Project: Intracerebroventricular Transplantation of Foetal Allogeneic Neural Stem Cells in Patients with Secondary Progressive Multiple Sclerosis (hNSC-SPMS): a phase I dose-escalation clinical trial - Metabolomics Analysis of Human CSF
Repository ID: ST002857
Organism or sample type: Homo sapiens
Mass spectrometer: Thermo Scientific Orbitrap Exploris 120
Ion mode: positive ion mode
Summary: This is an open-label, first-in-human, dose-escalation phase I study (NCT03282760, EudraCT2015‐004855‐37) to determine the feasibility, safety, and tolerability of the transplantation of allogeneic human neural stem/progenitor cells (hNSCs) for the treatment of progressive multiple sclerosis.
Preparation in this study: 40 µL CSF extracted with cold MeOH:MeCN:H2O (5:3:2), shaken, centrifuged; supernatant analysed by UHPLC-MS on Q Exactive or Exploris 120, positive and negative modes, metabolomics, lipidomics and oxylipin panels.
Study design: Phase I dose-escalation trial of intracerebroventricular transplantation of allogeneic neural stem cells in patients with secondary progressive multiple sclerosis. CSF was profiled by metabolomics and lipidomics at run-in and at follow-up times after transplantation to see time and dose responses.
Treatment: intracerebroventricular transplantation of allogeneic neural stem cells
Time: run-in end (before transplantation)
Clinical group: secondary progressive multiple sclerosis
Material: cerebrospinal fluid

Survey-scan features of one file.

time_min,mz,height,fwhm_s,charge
2.87,523.133,1.8e6,2,1
2.87,575.106,1.5e6,2,1
2.87,299.062,1.4e6,2,-
2.87,544.109,9.8e5,2,1
2.87,177.040,8.5e5,2,-
2.88,545.080,8.3e5,2,1
2.89,81.045,5.0e6,1,1
2.89,113.071,3.6e6,1,1
2.91,353.266,1.6e6,2,1
2.92,331.284,4.0e6,2,1
2.92,313.274,2.2e6,2,1
2.93,709.149,7.7e6,1,1
2.93,704.193,4.5e6,2,1
2.93,425.215,1.2e6,25,1
2.94,485.113,1.7e6,18,1
2.95,103.955,9.0e5,4,-
2.95,121.966,1.6e6,18,-
2.96,338.342,6.0e6,3,1
2.97,144.982,3.7e7,18,1
2.97,123.964,9.7e5,18,-
2.99,709.149,3.4e6,2,1
2.99,704.193,2.5e6,2,1
3.05,630.175,3.6e6,2,1
3.05,635.130,2.3e6,2,1
3.05,703.117,1.1e6,2,1
3.05,595.137,9.9e5,2,1
3.06,644.190,1.1e6,1,1
3.06,649.146,9.8e5,1,1
3.07,74.096,1.6e6,22,-
3.11,499.128,7.4e6,1,1
3.11,494.173,6.2e6,1,1
3.11,445.120,4.0e6,1,1
3.11,477.146,1.3e6,1,1
3.13,90.977,1.2e6,14,-
3.22,619.099,1.7e6,2,1
3.22,614.143,1.6e6,2,1
3.24,642.211,3.2e6,3,1
3.24,647.166,2.4e6,2,1
3.24,359.316,1.6e6,2,1
3.24,341.305,8.7e5,2,1
3.26,690.141,1.1e6,2,1
3.27,702.214,8.3e5,4,1
3.28,223.064,9.8e5,1,-
3.30,619.099,1.4e6,2,1
3.31,355.070,4.8e6,2,1
3.31,656.227,2.6e6,3,1
3.31,655.133,1.7e6,2,1
3.31,241.074,1.6e6,3,-
3.31,577.127,1.3e6,2,1
3.31,633.150,3.5e8,2,1
3.31,628.195,1.8e8,3,1
3.31,223.064,2.1e7,2,1
3.31,371.101,2.0e7,2,1
3.31,593.158,1.8e7,2,1
3.31,445.120,9.4e6,2,1
3.31,611.169,5.9e6,3,1
3.31,224.063,3.0e6,2,1
3.31,701.138,2.0e6,2,1
3.31,248.059,1.7e6,2,1
3.31,389.112,1.2e6,2,1
3.31,297.082,1.2e6,2,-
3.31,649.125,9.9e5,3,1
3.33,81.045,7.1e6,1,-
3.34,554.176,8.0e5,2,1
3.35,785.147,2.8e6,1,1
3.37,359.316,2.7e6,2,1
3.37,341.305,1.1e6,2,1
3.38,857.186,4.9e6,4,1
3.39,783.168,3.8e6,2,1
3.39,778.212,2.5e6,2,1
3.39,852.231,1.8e6,4,1
3.44,762.181,9.5e5,3,1
3.46,912.198,8.3e5,2,1
3.46,113.071,8.0e5,1,-
3.47,74.096,1.2e6,8,-
3.48,783.168,1.6e6,2,1
3.53,929.226,3.9e6,7,1
3.53,924.271,3.8e6,7,1
3.53,716.230,1.3e6,4,1
3.53,721.185,1.1e6,4,1
3.55,785.147,1.0e6,2,1
3.57,90.977,1.2e6,16,-
3.63,704.193,1.1e6,2,1
3.63,709.149,1.0e6,2,1
3.67,124.087,1.2e6,1,-
3.67,113.071,9.9e5,1,-
3.68,781.188,8.9e7,4,1
3.68,776.233,7.6e7,4,1
3.68,780.229,8.9e6,4,1
3.68,786.184,3.3e6,3,-
3.68,785.149,2.3e6,2,1
3.68,445.120,1.1e6,4,1
3.68,804.171,1.0e6,4,1
3.68,223.064,8.1e5,4,1
3.69,804.266,1.0e6,4,1
3.69,741.196,5.9e6,3,1
3.70,779.231,2.2e7,4,-
3.70,785.184,9.8e6,4,-
3.70,371.101,2.1e6,4,-
3.70,744.194,1.5e6,3,1
3.70,803.170,1.3e6,4,-
3.70,787.183,9.9e5,4,1
3.70,355.070,8.3e5,4,-
3.71,519.139,2.1e6,4,1
3.71,74.096,1.4e6,17,1
3.71,802.248,1.0e6,3,1
3.71,573.147,7.2e6,2,1
3.71,568.192,7.1e6,2,1
3.72,124.087,1.6e6,1,-
3.72,99.055,1.4e6,2,-
3.72,85.076,1.2e6,1,-
3.72,83.061,8.2e5,1,-
3.72,113.071,7.9e5,1,-
3.73,709.149,2.9e6,2,1
3.73,704.193,2.0e6,2,1
3.73,669.156,1.0e6,2,1
3.74,785.147,1.2e6,2,1
3.74,780.192,8.5e5,2,-
3.77,595.223,1.1e6,2,1
3.78,425.215,3.1e6,4,1
3.78,559.132,2.4e6,4,1
3.78,485.113,1.2e6,3,1
3.78,633.151,2.4e6,4,1
3.78,543.100,1.5e6,2,1
3.78,832.584,1.2e6,2,1
3.79,226.951,1.5e7,1,1
3.79,780.552,7.7e6,2,1
3.79,90.977,7.0e6,2,-
3.79,430.914,4.6e6,1,1
3.79,804.552,4.2e6,2,1
3.79,362.926,4.1e6,1,-
3.79,808.584,3.8e6,2,1
3.79,158.964,3.5e6,2,-
3.79,806.568,3.0e6,2,1
3.79,498.901,2.8e6,1,-
3.79,566.889,1.9e6,1,-
3.79,294.939,1.7e6,1,-
3.79,848.539,1.5e6,2,1
3.79,634.877,1.3e6,1,-
3.79,702.864,1.1e6,1,-
3.79,830.568,1.0e6,2,1
3.79,758.570,1.2e7,4,1
3.79,782.569,1.0e7,2,1
3.79,760.586,5.4e6,4,1
3.79,784.586,3.6e6,4,1
3.79,786.602,3.3e6,4,1
3.79,247.167,2.7e6,1,1
3.79,725.558,2.5e6,2,1
3.79,810.602,1.8e6,4,1
3.79,538.145,1.6e6,2,1
3.79,554.176,9.8e5,31,1
3.79,140.068,9.1e5,1,-
3.80,144.982,7.3e7,1,1
3.80,121.966,2.7e6,1,-
3.80,123.964,1.7e6,1,-
3.80,355.876,1.6e6,1,-
3.80,103.956,1.6e6,1,-
3.80,314.850,1.3e6,1,-
3.80,209.946,9.4e5,1,-
3.80,89.507,1.6e8,3,-
3.80,287.889,3.7e7,1,1
3.80,328.915,2.6e7,1,1
3.80,99.014,1.2e7,1,1
3.80,99.512,1.1e7,1,-
3.80,88.509,1.1e7,2,-
3.80,90.009,8.5e6,4,-
3.80,305.899,7.4e6,1,-
3.80,111.519,5.0e6,2,-
3.80,68.993,4.9e6,1,-
3.80,77.999,4.8e6,1,-
3.80,285.894,4.5e6,1,-
3.80,99.012,3.6e6,2,-
3.80,326.920,3.1e6,1,-
3.80,94.045,2.9e6,2,-
3.80,359.819,2.4e6,1,-
3.80,286.892,2.3e6,1,-
3.80,200.000,1.9e6,2,-
3.80,429.213,1.7e6,2,2
3.80,327.918,1.6e6,1,-
3.80,109.524,1.6e6,3,-
3.80,142.959,1.6e6,2,-
3.80,246.862,1.5e6,1,-
3.80,628.195,1.4e6,12,-
3.80,82.537,1.3e6,4,-
3.80,464.722,1.1e6,1,-
3.80,303.904,1.0e6,1,-
3.80,405.824,1.0e6,1,-
3.80,493.730,9.4e5,2,2
3.80,302.916,9.3e5,2,-
3.80,97.969,9.3e5,2,-
3.80,117.530,8.7e5,2,-
3.80,433.819,8.6e5,1,-
3.80,318.792,8.5e5,1,-
3.81,110.020,3.3e8,3,-
3.81,98.512,1.8e8,3,1
3.81,182.985,1.4e8,2,1
3.81,154.990,7.2e7,2,1
3.81,141.959,6.3e7,2,1
3.81,111.020,5.3e7,3,-
3.81,113.964,3.7e7,7,1
